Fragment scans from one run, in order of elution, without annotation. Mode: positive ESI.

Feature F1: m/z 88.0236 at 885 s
86.0057 (100)
77.9985 (22)

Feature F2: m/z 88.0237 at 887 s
86.0067 (100)
78.0004 (46)
74.9385 (17)
76.9994 (17)

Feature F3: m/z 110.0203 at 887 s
87.0045 (100)
96.0097 (82)
99.0135 (38)
98.0140 (15)
77.9992 (9)
105.0167 (9)
110.0208 (8)
99.9491 (4)
106.0163 (4)
95.0127 (4)
86.0067 (3)
108.0194 (3)
90.9478 (3)
97.0090 (2)
107.0191 (2)
86.9736 (2)
88.0041 (1)
100.0106 (1)
104.0172 (1)

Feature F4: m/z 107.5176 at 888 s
95.0116 (100)
86.0058 (55)
96.0103 (32)
98.0151 (30)
104.0165 (19)
97.9463 (15)
87.0032 (14)
76.9978 (13)
75.0091 (12)
88.9526 (9)

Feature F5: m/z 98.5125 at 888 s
87.0043 (100)
96.0100 (81)
97.0100 (9)
90.9477 (7)
95.0119 (5)
86.0059 (4)
77.9986 (4)
88.0041 (2)
87.0926 (2)
87.9835 (2)
90.0095 (1)
95.0302 (1)

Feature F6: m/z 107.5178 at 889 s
86.0073 (100)
95.0125 (83)
93.0206 (38)
96.0108 (35)
99.0108 (34)
78.0011 (27)
87.0048 (22)
98.0160 (22)
76.9992 (17)
92.0159 (15)
81.0324 (11)
97.9508 (6)

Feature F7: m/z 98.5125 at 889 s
96.0096 (100)
87.0044 (100)
86.0059 (9)
90.9481 (8)
95.0118 (8)
77.9990 (8)
97.0103 (4)
88.0033 (2)
88.9660 (2)
89.0093 (1)
79.0222 (1)
89.9468 (1)
87.1129 (1)

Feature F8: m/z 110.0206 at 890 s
87.0048 (100)
96.0097 (74)
99.0133 (38)
98.0140 (13)
105.0147 (11)
77.9995 (8)
110.0211 (7)
86.0060 (7)
95.0116 (6)
90.9482 (4)
108.0179 (4)
99.9475 (3)
88.0055 (3)
97.0104 (2)
107.0171 (2)
82.9970 (1)
106.0148 (1)
100.0135 (1)

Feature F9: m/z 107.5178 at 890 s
86.0072 (100)
95.0110 (92)
96.0109 (48)
97.9514 (23)
87.0039 (21)
98.0143 (20)
93.0200 (20)
77.0037 (11)
90.9475 (10)
97.9229 (6)
95.0709 (5)
104.0315 (5)

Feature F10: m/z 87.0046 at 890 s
87.0037 (100)
84.0147 (22)

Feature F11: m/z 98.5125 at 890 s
96.0097 (100)
87.0045 (96)
77.9985 (8)
95.0126 (7)
86.0057 (5)
97.0081 (3)
90.9485 (3)
88.0058 (3)
95.8909 (2)
85.9835 (1)
96.9142 (1)
88.9541 (1)
90.8948 (1)

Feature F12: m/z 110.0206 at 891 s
87.0046 (100)
96.0095 (85)
99.0134 (40)
98.0141 (23)
105.0147 (8)
86.0062 (7)
95.0124 (6)
77.9992 (6)
99.9480 (5)
97.0096 (4)
108.0198 (3)
106.0154 (3)
110.0196 (3)
107.0129 (2)
88.0069 (2)
82.9976 (2)
90.9486 (2)
82.0001 (1)

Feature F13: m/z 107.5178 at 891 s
86.0055 (100)
96.0103 (94)
95.0137 (65)
93.0219 (41)
98.0149 (37)
87.0054 (19)
78.9970 (18)
104.0170 (14)
84.0148 (10)
88.9293 (10)

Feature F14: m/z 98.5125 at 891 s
96.0099 (100)
87.0043 (80)
90.9475 (8)
95.0128 (5)
89.0096 (3)
82.9983 (3)
97.0084 (2)
77.9968 (2)
90.0120 (2)
86.8909 (2)
86.0086 (1)
96.0984 (1)

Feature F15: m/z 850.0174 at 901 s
808.0087 (100)
809.0071 (26)
741.5105 (12)
786.6527 (10)
337.9191 (10)
768.0017 (10)
783.3584 (10)
808.9343 (8)
809.9837 (8)
764.0597 (7)
810.0266 (7)
736.4507 (6)
807.8700 (6)
751.0340 (6)
637.7065 (5)
790.9581 (5)
811.5279 (5)
810.7430 (5)
675.9011 (5)
583.9796 (4)
623.9431 (4)
675.9746 (3)
678.0183 (3)
672.8237 (3)

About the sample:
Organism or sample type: Mus musculus
Instrument: Bruker impact HD (Q-TOF)
Study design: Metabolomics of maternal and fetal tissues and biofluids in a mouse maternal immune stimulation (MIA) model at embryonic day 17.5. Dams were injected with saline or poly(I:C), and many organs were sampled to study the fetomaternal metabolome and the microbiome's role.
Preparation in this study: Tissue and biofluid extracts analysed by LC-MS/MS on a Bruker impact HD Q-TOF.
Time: embryonic day 17.5
Treatment: saline (vehicle control)
Material: fetal intestine
Dataset: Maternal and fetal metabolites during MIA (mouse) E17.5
